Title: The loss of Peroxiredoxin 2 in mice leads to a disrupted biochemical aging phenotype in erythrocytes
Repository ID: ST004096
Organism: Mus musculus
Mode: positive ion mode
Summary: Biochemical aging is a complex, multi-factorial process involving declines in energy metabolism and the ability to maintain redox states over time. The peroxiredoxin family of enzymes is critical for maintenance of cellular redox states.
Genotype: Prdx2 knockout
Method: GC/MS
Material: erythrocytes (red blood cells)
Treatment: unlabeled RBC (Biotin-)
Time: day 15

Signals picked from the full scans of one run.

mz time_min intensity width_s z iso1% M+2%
56.1 4.04 6.4e5 1 - - -
71.1 4.04 4.6e5 2 - - -
98.1 4.04 3.3e5 1 - - -
70.1 4.04 3.4e5 1 - - -
262.1 4.09 3.1e6 1 1 28 18
174.1 4.09 3.0e6 1 1 18 8
100.0 4.09 1.6e6 1 1 15 8
145.9 4.09 7.1e5 2 - - -
133.1 4.09 6.9e5 1 1 15 -
145.2 4.09 6.6e5 1 - - -
71.2 4.09 5.4e5 1 - - -
117.0 4.09 4.3e5 1 - - -
76.1 4.09 3.4e5 2 - - -
265.2 4.09 3.1e5 1 - - -
73.0 4.09 2.0e7 1 1 8 5
147.1 4.09 1.5e7 1 1 18 7
151.1 4.09 2.9e6 1 1 17 7
77.0 4.09 2.7e6 1 1 10 -
131.1 4.09 1.3e6 1 - - -
266.1 4.09 1.3e6 1 1 22 15
72.0 4.09 1.1e6 2 - - -
221.1 4.09 9.4e5 1 1 20 21
168.1 4.09 6.2e5 1 1 14 13
59.1 4.09 6.0e5 1 1 9 18
158.0 4.09 5.8e5 1 - - -
150.1 4.09 5.1e5 2 - - -
224.1 4.09 3.4e5 1 1 22 12
135.1 4.09 3.4e5 1 - - -
115.0 4.09 3.3e5 1 - - -
132.1 4.09 3.1e5 1 - - -
261.2 4.09 3.5e5 1 - - -
72.2 4.16 3.7e5 2 - - -
207.1 4.16 1.3e6 2 1 23 12
86.1 4.22 9.3e5 1 1 8 -
207.1 4.32 1.2e6 2 1 20 10
174.2 4.34 7.5e5 1 - - -
130.1 4.34 6.6e5 1 - - -
88.2 4.36 7.6e5 1 - - -
71.1 4.36 5.0e5 1 - - -
144.9 4.36 3.6e5 1 - - -
